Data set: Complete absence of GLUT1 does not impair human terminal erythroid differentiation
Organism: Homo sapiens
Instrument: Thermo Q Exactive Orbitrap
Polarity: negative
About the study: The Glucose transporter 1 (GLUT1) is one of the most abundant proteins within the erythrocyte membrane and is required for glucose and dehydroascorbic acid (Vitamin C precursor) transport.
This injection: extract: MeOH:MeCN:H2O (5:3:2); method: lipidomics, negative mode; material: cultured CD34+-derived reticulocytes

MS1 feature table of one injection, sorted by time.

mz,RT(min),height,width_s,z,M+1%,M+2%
131.0814,0.40,5.0e4,10,-,-,-
339.9920,0.40,4.1e4,8,-,-,-
203.0932,0.40,4.1e4,40,-,-,-
194.0452,0.40,4.0e4,4,-,-,-
254.0895,0.40,3.8e4,8,-,-,-
146.0712,0.40,3.5e4,49,-,-,-
210.1242,0.40,3.5e4,52,-,-,-
225.1239,0.40,3.4e4,66,-,-,-
208.1086,0.41,4.6e4,42,-,-,-
217.1089,0.41,4.6e4,10,-,-,-
147.0553,0.41,3.7e4,57,-,-,-
178.0977,0.42,1.8e5,57,-,-,-
223.0754,0.42,9.9e4,16,-,-,-
169.0973,0.42,8.0e4,86,-,-,-
151.0502,0.42,6.6e4,54,-,-,-
231.0903,0.42,4.7e4,19,-,-,-
159.0666,0.42,3.5e4,40,-,-,-
171.1130,0.42,3.4e4,66,-,-,-
262.1560,0.42,3.3e4,8,-,-,-
239.1287,0.42,3.1e4,6,-,-,-
209.0595,0.42,3.0e4,14,-,-,-
213.1240,0.42,2.7e4,53,-,-,-
275.0174,0.42,2.7e4,10,-,-,-
180.0770,0.42,2.5e4,49,-,-,-
215.0927,0.42,2.5e4,58,-,-,-
179.0928,0.42,2.4e4,45,-,-,-
211.0944,0.42,5.2e4,3,-,-,-
241.1444,0.42,4.8e4,8,-,-,-
141.0908,0.42,4.3e4,14,-,-,-
152.0343,0.42,4.3e4,3,-,-,-
195.1384,0.42,3.3e4,6,-,-,-
163.0755,0.42,2.7e4,2,-,-,-
245.1060,0.42,2.6e4,11,-,-,-
175.0868,0.42,2.5e4,56,-,-,-
136.0392,0.43,1.0e5,5,-,-,-
269.0813,0.43,5.9e4,13,-,-,-
207.1133,0.43,5.2e4,67,-,-,-
188.0822,0.43,4.4e4,41,-,-,-
206.0929,0.43,4.0e4,38,-,-,-
213.0948,0.43,2.9e4,3,-,-,-
176.9801,0.43,2.9e4,44,-,-,-
133.0395,0.43,2.7e4,56,-,-,-
243.1246,0.43,2.7e4,10,-,-,-
205.0976,0.43,2.5e4,46,-,-,-
247.1200,0.43,2.5e4,4,-,-,-
193.1088,0.43,2.5e4,44,-,-,-
252.0739,0.43,2.4e4,17,-,-,-
150.0550,0.43,2.2e4,63,-,-,-
150.0662,0.44,1.5e5,65,-,-,-
164.0819,0.44,1.3e5,57,-,-,-
141.0211,0.44,5.9e4,4,-,-,-
162.0663,0.44,4.3e4,53,-,-,-
251.1289,0.44,4.2e4,5,-,-,-
237.1121,0.44,4.0e4,5,-,-,-
161.0710,0.44,2.9e4,53,-,-,-
131.0602,0.44,2.3e4,63,-,-,-
665.3635,0.44,2.2e4,2,-,-,-
249.0551,0.44,1.8e4,8,-,-,-
213.1491,0.45,1.3e5,10,-,-,-
253.1444,0.45,7.7e4,4,-,-,-
130.0398,0.45,6.2e4,68,-,-,-
192.9579,0.45,6.0e4,30,-,-,-
239.0707,0.45,5.2e4,19,-,-,-
163.0602,0.45,4.4e4,11,-,-,-
312.1144,0.45,3.3e4,3,-,-,-
131.0701,0.45,2.4e4,62,-,-,-
376.0432,0.45,2.3e4,10,-,-,-
364.1181,0.45,1.8e4,7,-,-,-
237.1491,0.46,1.2e5,3,-,-,-
209.1541,0.46,8.3e4,5,-,-,-
211.9287,0.46,5.6e4,47,-,-,-
215.1103,0.46,1.2e5,4,1,17,-
243.0998,0.46,6.8e4,3,-,-,-
279.0769,0.46,4.1e4,3,-,-,-
177.1276,0.46,3.9e4,3,-,-,-
501.3045,0.46,3.6e4,18,-,-,-
167.0368,0.46,3.1e4,5,-,-,-
325.1034,0.46,2.7e4,3,-,-,-
150.0080,0.46,2.7e4,4,-,-,-
151.0053,0.46,2.1e4,3,-,-,-
146.0812,0.46,2.1e4,36,-,-,-
191.0488,0.46,2.0e4,2,-,-,-
267.0656,0.47,1.4e5,24,-,-,-
141.0212,0.47,4.6e4,6,-,-,-
182.9205,0.47,3.8e4,11,-,-,-
149.0961,0.47,3.7e4,3,-,-,-
275.1324,0.47,2.8e4,4,-,-,-
225.0615,0.47,2.5e4,4,-,-,-
147.0471,0.47,2.4e4,3,-,-,-
171.0191,0.47,2.3e4,63,-,-,-
237.1240,0.47,2.0e4,38,-,-,-
249.1355,0.47,1.9e4,35,-,-,-
628.3466,0.47,1.8e4,3,-,-,-
197.0996,0.48,4.4e4,3,-,-,-
242.0514,0.48,2.7e4,14,-,-,-
213.9258,0.48,2.1e4,31,-,-,-
214.1443,0.48,2.0e4,7,-,-,-
142.0498,0.48,1.8e4,61,-,-,-
229.1442,0.48,1.7e4,8,-,-,-
151.0390,0.48,8.9e4,4,-,-,-
180.9227,0.48,5.7e4,13,-,-,-
135.0439,0.48,4.9e4,66,-,-,-
166.0395,0.48,4.3e4,5,-,-,-
174.0011,0.48,2.7e4,11,-,-,-
257.1756,0.48,2.2e4,4,-,-,-
338.0430,0.48,2.0e4,7,-,-,-
138.0660,0.48,1.9e4,48,-,-,-
223.0390,0.48,1.6e4,10,-,-,-
182.0086,0.48,1.4e4,3,-,-,-
138.0185,0.49,5.2e4,5,-,-,-
210.9309,0.49,3.2e4,36,-,-,-
277.0736,0.49,2.7e4,6,-,-,-
269.1759,0.50,1.7e5,3,1,18,-
168.0017,0.50,6.1e4,9,-,-,-
177.0912,0.50,5.4e4,4,-,-,-
325.1659,0.50,2.4e4,7,-,-,-
212.9271,0.50,1.6e4,13,-,-,-
327.1814,0.50,1.8e5,4,1,17,-
235.1336,0.50,5.1e4,4,-,-,-
265.0499,0.50,2.2e4,19,-,-,-
202.9390,0.50,1.7e4,29,-,-,-
367.1053,0.51,1.1e5,9,1,14,-
281.1758,0.51,4.0e4,4,-,-,-
366.1088,0.51,3.0e4,8,-,-,-
141.0215,0.52,3.5e4,11,-,-,-
267.1238,0.52,6.8e4,5,-,-,-
237.0864,0.52,6.4e4,5,-,-,-
329.2335,0.52,5.9e4,5,-,-,-
287.1289,0.52,5.3e4,3,-,-,-
150.0008,0.52,2.3e4,9,-,-,-
154.0499,0.52,2.2e4,62,-,-,-
499.2449,0.53,2.0e4,3,-,-,-
601.3231,0.53,1.8e4,2,-,-,-
215.1647,0.55,3.2e4,7,-,-,-
191.1070,0.56,2.2e4,13,-,-,-
240.8706,0.56,2.0e4,26,-,-,-
279.1601,0.56,7.8e4,4,-,-,-
161.8930,0.56,6.5e4,43,-,-,-
203.9040,0.56,3.2e4,39,-,-,-
187.0968,0.56,2.6e4,63,-,-,-
226.9941,0.56,1.4e4,6,-,-,-
241.1556,0.56,1.4e4,5,-,-,-
143.0814,0.56,1.3e4,4,-,-,-
162.0550,0.57,2.0e5,4,-,-,-
162.8924,0.57,1.7e5,47,-,-,-
307.1552,0.57,6.7e4,4,1,27,-
235.0973,0.57,2.2e4,3,-,-,-
194.9550,0.57,1.6e4,11,-,-,-
216.9986,0.57,1.6e4,2,-,-,-
134.0599,0.57,1.4e4,3,-,-,-
160.8917,0.58,1.1e5,45,-,-,-
153.0910,0.58,2.8e4,13,-,-,-
134.8638,0.58,2.4e4,25,-,-,-
166.0611,0.58,2.2e4,32,-,-,-
182.0087,0.58,1.5e4,6,-,-,-
227.1286,0.58,1.4e4,9,-,-,-
179.0705,0.58,1.4e4,9,-,-,-
132.0443,0.58,1.3e4,7,-,-,-
293.1760,0.58,1.0e5,5,1,19,-
204.9034,0.58,7.1e4,44,-,-,-
237.8711,0.58,1.3e4,4,-,-,-
206.9054,0.59,2.9e4,42,-,-,-
221.1906,0.59,2.9e4,4,-,-,-
405.2644,0.59,2.0e4,2,-,-,-
265.1809,0.60,1.2e5,5,1,19,-
277.1445,0.60,5.4e4,5,-,-,-
311.1865,0.60,4.7e4,5,-,-,-
243.1601,0.60,3.3e4,5,-,-,-
205.1592,0.60,2.3e4,4,-,-,-
291.1603,0.61,1.1e5,5,1,18,-
247.1702,0.61,9.1e4,5,1,19,-
191.0490,0.61,1.5e4,2,-,-,-
237.4721,0.61,1.3e4,3,-,-,-
253.0978,0.61,2.1e4,3,-,-,-
209.1541,0.62,5.3e4,7,-,-,-
271.1091,0.62,3.7e4,3,-,-,-
391.1739,0.62,3.0e4,4,-,-,-
195.1020,0.62,1.9e4,5,-,-,-
612.1484,0.62,1.1e4,4,-,-,-
239.2011,0.63,1.4e4,2,-,-,-
187.1332,0.63,3.3e4,6,-,-,-
200.9030,0.63,2.6e4,38,-,-,-
223.1335,0.64,5.2e4,6,-,-,-
286.1661,0.65,1.7e4,7,-,-,-
1116.2133,0.65,1.2e4,4,-,-,-
202.0288,0.65,2.3e4,14,-,-,-
146.0236,0.65,1.6e4,11,-,-,-
159.8928,0.66,1.1e5,46,-,-,-
253.1555,0.66,1.4e4,14,-,-,-
155.1066,0.67,3.0e4,33,-,-,-
268.9832,0.67,2.8e4,5,-,-,-
204.9398,0.67,2.4e4,54,-,-,-
168.0657,0.67,2.1e4,58,-,-,-
182.0746,0.67,1.6e4,10,-,-,-
158.8921,0.68,7.1e4,41,-,-,-
193.0975,0.68,4.3e4,60,-,-,-
247.1199,0.68,2.0e4,25,-,-,-
157.0609,0.68,1.9e4,58,-,-,-
260.1406,0.68,1.8e4,32,-,-,-
172.1050,0.68,1.8e4,18,-,-,-
